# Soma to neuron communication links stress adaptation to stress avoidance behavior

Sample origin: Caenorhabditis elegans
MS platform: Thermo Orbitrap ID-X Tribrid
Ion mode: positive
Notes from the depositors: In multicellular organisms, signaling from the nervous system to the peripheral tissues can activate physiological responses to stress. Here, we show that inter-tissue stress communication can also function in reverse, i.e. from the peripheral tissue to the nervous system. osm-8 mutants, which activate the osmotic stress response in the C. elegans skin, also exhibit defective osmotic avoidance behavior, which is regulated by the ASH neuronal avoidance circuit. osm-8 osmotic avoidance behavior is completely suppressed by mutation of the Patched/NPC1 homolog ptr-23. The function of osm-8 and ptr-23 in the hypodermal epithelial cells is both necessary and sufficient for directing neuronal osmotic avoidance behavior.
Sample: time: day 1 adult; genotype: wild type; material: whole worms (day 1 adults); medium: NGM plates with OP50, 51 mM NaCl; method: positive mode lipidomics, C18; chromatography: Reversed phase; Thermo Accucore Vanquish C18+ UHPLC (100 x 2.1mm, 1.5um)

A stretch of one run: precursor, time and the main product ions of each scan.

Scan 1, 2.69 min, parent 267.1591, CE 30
57.0878	50.8
60.0546	54.9
121.1015	74.5
123.0807	100.0
169.0863	94.1
203.1464	61.8
267.1555	77.5

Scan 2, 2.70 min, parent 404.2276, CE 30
59.0603	59.7
65.9788	51.7
73.9491	49.0
86.0512	53.7
88.1119	100.0
117.1517	49.1
293.2307	49.1
321.9774	48.3

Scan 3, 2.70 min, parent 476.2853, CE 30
59.0603	100.0
88.1117	66.2
123.0816	67.0
270.1465	58.4

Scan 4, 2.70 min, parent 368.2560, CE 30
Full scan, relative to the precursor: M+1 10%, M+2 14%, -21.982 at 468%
96.0888	19.1
97.0649	24.1
108.9867	18.5
117.8445	19.3
172.1839	18.7
184.0742	26.5
241.9412	20.5
368.2577	100.0

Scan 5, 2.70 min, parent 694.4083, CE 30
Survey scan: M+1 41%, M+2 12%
184.0732	100.0

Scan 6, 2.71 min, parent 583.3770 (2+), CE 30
123.1166	28.5
202.1072	18.7
216.1228	60.3
284.1854	11.5
298.2016	9.4
334.7277	14.4
375.7667	19.0
476.3169	29.3
476.8179	13.0
485.2848	13.4
583.3770	100.0
868.5519	18.0
982.5844	24.4
983.5868	12.6

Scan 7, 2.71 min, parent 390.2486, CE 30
58.9386	58.0
61.9745	61.3
88.1117	68.0
123.0802	77.4
123.1169	100.0
169.0856	85.0
385.3430	79.3

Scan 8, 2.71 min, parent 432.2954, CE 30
88.1121	92.5
113.0588	30.7
119.0851	100.0
216.9499	25.6

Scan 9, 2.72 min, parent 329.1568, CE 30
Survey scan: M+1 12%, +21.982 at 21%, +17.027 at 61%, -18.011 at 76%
62.0600	100.0
63.8878	75.6
97.0649	87.3
224.9264	77.8
304.1975	76.9

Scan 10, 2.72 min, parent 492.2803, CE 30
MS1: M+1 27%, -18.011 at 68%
88.1121	100.0
99.0437	75.7
158.8000	67.8
191.1794	77.8

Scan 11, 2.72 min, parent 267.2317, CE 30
95.0858	93.4
113.0602	80.8
236.1943	68.9
267.2334	100.0

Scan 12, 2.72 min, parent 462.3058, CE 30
88.1119	100.0
99.0439	92.6
102.1273	78.8
123.0798	56.2
257.1479	51.9
437.9790	50.5

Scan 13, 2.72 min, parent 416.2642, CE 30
63.8050	37.2
81.7469	37.0
88.1120	100.0
119.0855	87.2

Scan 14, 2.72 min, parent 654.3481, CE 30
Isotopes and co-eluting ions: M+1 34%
94.8644	26.0
184.0730	80.5
216.1239	25.5
225.1124	100.0
395.2084	31.0
632.1323	33.5

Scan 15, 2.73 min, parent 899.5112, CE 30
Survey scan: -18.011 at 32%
184.0521	4.5
184.0731	100.0

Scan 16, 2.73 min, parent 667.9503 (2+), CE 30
184.0736	7.0
184.1694	19.4
202.1069	9.8
375.7668	10.9
385.2694	8.6
476.3165	12.9
476.8185	6.2
517.3563	19.6
517.8583	11.8
617.9075	6.2
667.9509	100.0
868.5598	10.4
1151.7291	18.8
1152.7408	11.1

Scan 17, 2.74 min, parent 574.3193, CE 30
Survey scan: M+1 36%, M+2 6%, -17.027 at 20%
119.0853	100.0
133.0653	6.9
159.0481	4.3
171.0482	4.1
271.1342	8.0

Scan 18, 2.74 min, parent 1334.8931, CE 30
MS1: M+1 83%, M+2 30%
166.1590	6.9
184.1694	30.4
202.1068	3.3
285.1806	6.2
302.1957	5.1
367.2586	3.7
385.2679	15.5
467.3477	13.8
668.4480	11.0
750.5256	8.8
951.6222	11.0
1033.6926	11.4
1234.8053	5.2
1334.8904	100.0

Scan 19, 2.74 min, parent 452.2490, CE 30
88.1116	62.5
89.0596	93.6
97.0644	63.7
177.9208	45.3
184.0745	100.0
239.1477	73.2

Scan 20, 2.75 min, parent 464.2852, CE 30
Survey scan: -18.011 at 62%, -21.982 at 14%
97.0646	44.9
99.0440	60.7
112.8721	47.0
184.0724	100.0
184.2342	44.9
235.2121	40.7
346.0694	50.4
388.9721	51.1

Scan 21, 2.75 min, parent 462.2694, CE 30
54.3656	63.3
76.7152	73.6
88.1117	86.3
91.7278	68.9
102.1277	100.0
111.3102	78.7

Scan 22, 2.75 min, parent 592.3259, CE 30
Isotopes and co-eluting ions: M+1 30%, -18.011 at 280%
88.1124	5.5
99.0443	7.8
119.0853	83.9
133.0649	12.3
184.0732	100.0
279.1230	13.1
448.4063	6.1
509.7122	6.0

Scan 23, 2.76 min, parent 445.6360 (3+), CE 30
184.1691	14.0
202.1078	38.5
234.1782	21.9
284.1879	17.3
284.6839	32.3
334.7281	100.0
335.2296	24.3
385.2683	13.0
412.2761	28.8
412.6097	16.8
445.6345	59.3
576.3698	32.9
585.3755	65.3
586.3779	19.4

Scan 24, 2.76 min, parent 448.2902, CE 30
88.1121	100.0
97.0642	47.9
99.0438	51.6
115.9507	34.7
126.0993	42.6
169.0863	43.9
252.2123	39.6
366.8858	38.9

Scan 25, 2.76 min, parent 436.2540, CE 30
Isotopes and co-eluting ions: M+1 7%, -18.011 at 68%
75.7119	94.1
76.7629	95.1
86.7691	92.1
144.0216	87.9
253.5789	100.0

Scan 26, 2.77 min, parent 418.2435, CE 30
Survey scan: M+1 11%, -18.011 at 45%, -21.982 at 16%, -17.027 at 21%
88.1122	100.0
92.9354	46.3
131.0129	54.8
169.0853	49.6

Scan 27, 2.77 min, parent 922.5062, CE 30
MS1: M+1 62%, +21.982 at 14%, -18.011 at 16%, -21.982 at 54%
184.0731	100.0

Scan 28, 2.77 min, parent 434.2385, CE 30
88.1120	100.0
99.0438	54.6
201.0823	50.7
337.6889	59.9

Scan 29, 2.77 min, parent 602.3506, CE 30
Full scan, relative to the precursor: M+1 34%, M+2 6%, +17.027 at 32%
119.0851	100.0
120.0890	41.4
133.0634	9.0
177.1105	7.6
272.1370	9.2
371.9734	7.5

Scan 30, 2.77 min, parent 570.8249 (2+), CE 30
123.1172	46.8
133.0860	35.2
159.0660	18.0
202.1078	25.5
216.1222	100.0
284.6840	18.3
356.7041	32.9
360.1629	18.2
363.2141	17.1
419.7943	13.6
463.7679	62.4
464.2654	18.5
570.8242	39.7
843.4446	15.5

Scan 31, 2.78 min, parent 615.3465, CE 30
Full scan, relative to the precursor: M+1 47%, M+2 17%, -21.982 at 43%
89.0595	100.0
133.0856	71.7
177.1112	37.8
201.8820	27.1

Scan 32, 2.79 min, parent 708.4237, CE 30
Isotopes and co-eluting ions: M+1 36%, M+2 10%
184.0732	100.0

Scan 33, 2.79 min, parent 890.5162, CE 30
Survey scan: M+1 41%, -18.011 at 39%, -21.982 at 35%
184.0732	100.0

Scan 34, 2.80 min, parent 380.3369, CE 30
57.0698	79.3
71.0853	56.0
85.1009	56.8
89.0592	100.0
123.0799	64.6
133.0859	55.3
184.0720	49.9
195.1225	87.2

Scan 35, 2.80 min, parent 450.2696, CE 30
63.0585	48.2
88.1120	100.0
97.0649	60.4

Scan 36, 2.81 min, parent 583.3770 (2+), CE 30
123.1166	27.3
202.1070	19.6
216.1228	39.0
284.1852	10.5
298.2012	10.3
334.7273	15.7
375.7664	24.2
476.3167	37.7
476.8185	17.1
485.2850	13.2
583.3770	100.0
868.5540	12.3
982.5833	24.6
983.5873	10.5

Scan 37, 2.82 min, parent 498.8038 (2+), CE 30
123.1171	34.2
159.0658	12.7
202.1081	20.0
215.7625	11.8
216.1226	100.0
284.6841	31.7
285.1832	14.6
291.1929	16.8
391.7453	41.2
392.2479	29.9
485.2897	16.3
498.8045	35.6
699.4061	23.0
700.4116	12.1

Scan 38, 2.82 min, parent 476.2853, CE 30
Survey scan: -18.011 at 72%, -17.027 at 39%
59.0604	67.3
88.1121	100.0
99.0435	70.8
366.1952	62.2

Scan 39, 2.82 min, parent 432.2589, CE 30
52.0652	29.5
88.1118	82.5
97.0651	36.2
99.0436	31.6
119.0853	100.0
135.0795	40.7

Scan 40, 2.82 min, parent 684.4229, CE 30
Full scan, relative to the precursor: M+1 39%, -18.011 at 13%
184.0731	100.0

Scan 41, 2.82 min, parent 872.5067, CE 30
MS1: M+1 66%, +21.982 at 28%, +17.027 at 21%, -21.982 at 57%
184.0731	100.0

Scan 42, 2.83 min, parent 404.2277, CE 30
88.1123	100.0
192.8009	44.2

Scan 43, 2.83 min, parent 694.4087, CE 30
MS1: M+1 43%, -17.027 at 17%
184.0731	100.0

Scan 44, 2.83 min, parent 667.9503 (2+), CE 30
184.0738	17.4
184.1697	15.8
202.1073	6.5
284.1853	6.0
375.7679	6.3
385.2698	9.4
476.3179	13.4
517.3555	22.6
517.8580	11.7
617.9083	6.0
667.9507	100.0
868.5552	9.2
1151.7374	20.3
1152.7366	10.0

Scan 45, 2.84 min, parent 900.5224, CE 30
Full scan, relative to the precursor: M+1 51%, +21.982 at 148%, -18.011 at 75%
184.0732	100.0

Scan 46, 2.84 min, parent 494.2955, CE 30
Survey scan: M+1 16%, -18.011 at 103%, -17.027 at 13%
72.0804	100.0
88.1127	48.8
104.1067	52.9
159.2043	42.7
325.2707	69.0
353.2701	80.5

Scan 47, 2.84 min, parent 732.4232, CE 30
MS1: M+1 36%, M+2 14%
86.0963	4.9
184.0732	100.0

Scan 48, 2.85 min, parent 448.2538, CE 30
69.4804	37.5
88.1119	100.0
198.0816	37.8
232.1851	34.8

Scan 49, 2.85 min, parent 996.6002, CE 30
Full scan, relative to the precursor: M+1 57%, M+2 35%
123.1173	18.9
159.0649	10.5
196.1728	5.9
209.0600	13.2
216.1227	100.0
242.1395	8.5
253.0863	12.7
285.1814	10.0
298.2016	22.1
499.2986	10.7
581.3842	24.4
782.4787	18.2
844.5524	6.0
996.5986	70.5

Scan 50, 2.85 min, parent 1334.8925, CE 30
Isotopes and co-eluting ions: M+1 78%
184.0735	85.2
184.1692	79.2
185.1718	43.1
228.2209	47.0
385.2710	100.0
467.3483	61.9
471.3629	40.7
579.9404	47.8
669.4530	41.7
952.6524	48.0
1235.7976	59.8

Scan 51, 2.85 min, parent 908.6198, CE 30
184.0731	100.0
185.0772	4.3
298.2020	4.7
581.3781	5.1
908.6226	32.3

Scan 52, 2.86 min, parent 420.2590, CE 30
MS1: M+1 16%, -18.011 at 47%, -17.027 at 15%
68.0267	55.1
99.0441	100.0
102.0219	57.5
123.0802	62.2
139.0761	58.2
177.1138	54.4
184.0739	75.2
319.2019	61.4
403.6903	52.2

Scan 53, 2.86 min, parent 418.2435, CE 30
59.6626	61.0
72.6895	64.1
88.1120	100.0
88.2065	64.6

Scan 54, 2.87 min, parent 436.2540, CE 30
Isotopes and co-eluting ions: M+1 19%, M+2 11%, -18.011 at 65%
93.0122	70.9
97.0646	100.0
99.0441	84.2
179.2276	76.0
191.0112	66.7

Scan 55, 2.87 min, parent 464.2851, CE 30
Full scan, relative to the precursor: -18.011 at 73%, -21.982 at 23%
50.8978	69.5
74.9034	76.1
88.1122	78.7
95.0856	79.5
97.0650	100.0
117.0549	81.9
184.0739	92.9

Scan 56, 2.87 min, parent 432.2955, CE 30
77.0263	39.6
88.1123	100.0
108.1273	36.8
119.0852	94.4
135.0801	42.9
169.0853	41.9
184.0733	44.2
348.7042	35.6

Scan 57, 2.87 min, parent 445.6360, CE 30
59.0605	50.9
88.1122	54.2
102.0911	100.0
102.1272	36.3
123.1167	47.3
166.0128	36.6
202.1075	35.9
321.1755	33.8
334.7258	63.7
335.2291	49.1

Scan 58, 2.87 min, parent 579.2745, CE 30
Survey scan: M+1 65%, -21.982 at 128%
73.0602	3.3
184.0728	6.2
366.9477	3.4
561.2628	8.9
579.2736	100.0

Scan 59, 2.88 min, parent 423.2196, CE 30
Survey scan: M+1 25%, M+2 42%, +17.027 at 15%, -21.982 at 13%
50.2113	85.7
145.3208	93.8
315.7244	100.0
339.2329	97.0

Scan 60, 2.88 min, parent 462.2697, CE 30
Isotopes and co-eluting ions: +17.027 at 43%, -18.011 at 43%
63.8459	69.6
94.9689	79.5
113.0595	100.0
131.7988	91.3
378.1277	77.1

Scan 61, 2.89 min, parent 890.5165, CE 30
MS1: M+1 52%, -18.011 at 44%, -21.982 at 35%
184.0733	100.0

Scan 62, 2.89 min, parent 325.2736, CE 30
167.1948	100.0
209.7606	96.5

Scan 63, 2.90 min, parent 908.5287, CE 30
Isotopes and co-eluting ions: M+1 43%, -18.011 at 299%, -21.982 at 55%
184.0733	100.0
185.0771	4.7

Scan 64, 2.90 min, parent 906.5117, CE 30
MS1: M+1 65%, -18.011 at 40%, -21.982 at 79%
184.0733	100.0

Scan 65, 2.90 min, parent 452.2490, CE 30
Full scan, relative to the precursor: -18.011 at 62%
88.9930	45.1
89.0593	56.9
99.0440	62.5
133.0860	45.7
184.0735	100.0
239.1459	39.4
319.9347	41.2

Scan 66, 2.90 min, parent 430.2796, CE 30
70.8818	40.2
74.0964	58.8
88.1116	100.0
132.0894	37.8
216.1227	47.9

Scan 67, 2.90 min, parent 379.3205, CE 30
85.1011	74.2
95.0858	100.0
99.0436	87.6
121.1030	73.3
156.9191	73.8
379.3250	96.1

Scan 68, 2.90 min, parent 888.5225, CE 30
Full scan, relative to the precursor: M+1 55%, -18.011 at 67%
184.0732	100.0

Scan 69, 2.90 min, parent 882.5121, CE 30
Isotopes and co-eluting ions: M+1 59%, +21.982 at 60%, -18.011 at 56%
184.0732	100.0

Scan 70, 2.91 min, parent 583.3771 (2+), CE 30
123.1163	21.2
184.1698	23.3
202.1072	14.9
216.1228	72.8
284.6815	9.7
325.7231	13.2
334.7271	14.9
375.7657	14.7
432.7812	21.5
476.3160	20.8
476.8212	10.8
533.3350	12.4
583.3772	100.0
868.5521	26.4

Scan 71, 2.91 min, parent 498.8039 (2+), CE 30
123.1168	28.3
159.0655	9.4
184.0740	11.4
184.1332	15.3
202.1075	17.4
216.1232	100.0
284.1864	11.3
284.6832	25.1
391.7444	53.5
392.2445	15.7
485.2834	14.1
498.8027	29.7
699.4077	28.0
700.4103	9.9

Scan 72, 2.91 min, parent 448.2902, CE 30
61.0225	28.1
88.1120	100.0
94.0660	27.0
97.0649	40.2
99.0441	41.2

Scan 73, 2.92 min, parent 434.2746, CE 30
74.0970	66.0
88.1122	100.0
193.0427	54.9
251.0252	49.5
349.3753	50.3
423.4288	60.5

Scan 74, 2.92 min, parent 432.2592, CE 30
88.1120	100.0
97.0647	29.7
102.8876	30.3
119.0856	60.6
120.9734	28.9
232.2956	28.4

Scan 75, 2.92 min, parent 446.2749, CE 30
79.0323	29.8
88.1119	95.8
102.0912	62.0
113.0599	45.2
123.1165	100.0
169.8486	31.0
184.1678	41.2
202.1072	65.2
285.1864	44.6
297.0772	31.2
334.7278	63.3
335.2293	46.3
406.9444	31.5

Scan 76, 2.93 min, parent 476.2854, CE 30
50.7743	71.3
59.0603	100.0
80.7545	74.3
93.6585	81.3
97.0647	75.5
167.6498	78.8
184.0734	88.6

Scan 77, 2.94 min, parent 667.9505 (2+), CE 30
166.1589	5.6
184.1692	32.4
202.1073	8.1
375.7657	7.8
385.2684	6.9
476.3173	14.2
517.3563	34.1
517.8578	17.7
617.9055	15.9
618.4088	11.0
667.9505	100.0
868.5552	12.1
1151.7302	8.6
1152.7242	6.3

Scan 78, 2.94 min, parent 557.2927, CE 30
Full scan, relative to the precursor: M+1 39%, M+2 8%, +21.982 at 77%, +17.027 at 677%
119.0853	100.0
133.0644	5.3

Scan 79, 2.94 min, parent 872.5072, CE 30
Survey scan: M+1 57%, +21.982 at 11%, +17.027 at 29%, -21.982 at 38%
184.0732	100.0

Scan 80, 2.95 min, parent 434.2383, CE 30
74.0964	100.0
111.0444	85.5
227.2603	93.2
340.3373	83.9

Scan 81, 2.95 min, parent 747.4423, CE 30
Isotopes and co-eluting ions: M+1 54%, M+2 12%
184.0732	100.0
185.0770	10.6

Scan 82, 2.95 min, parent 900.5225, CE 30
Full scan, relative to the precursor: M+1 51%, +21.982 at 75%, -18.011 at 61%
184.0732	100.0

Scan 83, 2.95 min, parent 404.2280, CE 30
85.0655	13.2
88.1121	33.9
190.1058	13.0
253.2593	13.0
283.2629	29.9
284.2656	100.0
285.2690	19.7

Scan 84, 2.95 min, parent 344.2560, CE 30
88.1120	36.6
111.0803	17.0
344.2581	100.0

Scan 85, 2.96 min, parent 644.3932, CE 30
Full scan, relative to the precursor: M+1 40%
88.1120	21.2
184.0732	100.0

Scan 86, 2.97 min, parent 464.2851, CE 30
97.0649	90.3
138.1650	78.1
184.0746	100.0
290.3105	75.0

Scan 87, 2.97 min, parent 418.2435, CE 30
55.0046	55.7
74.0964	81.5
88.1118	100.0
94.1277	47.9
97.0645	72.7

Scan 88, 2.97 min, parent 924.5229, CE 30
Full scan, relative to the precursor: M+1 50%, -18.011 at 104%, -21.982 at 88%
184.0730	100.0

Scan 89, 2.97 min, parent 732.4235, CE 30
184.0733	100.0

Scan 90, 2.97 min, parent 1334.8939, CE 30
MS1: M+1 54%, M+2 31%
166.1591	8.3
184.1694	45.0
202.1070	5.6
285.1796	7.8
302.1943	5.1
367.2582	5.0
385.2704	13.9
467.3481	11.0
668.4562	7.6
750.5255	8.8
951.6221	11.8
1033.7028	11.1
1234.8082	8.0
1334.8934	100.0

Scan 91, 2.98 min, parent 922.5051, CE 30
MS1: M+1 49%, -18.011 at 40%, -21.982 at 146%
184.0732	100.0
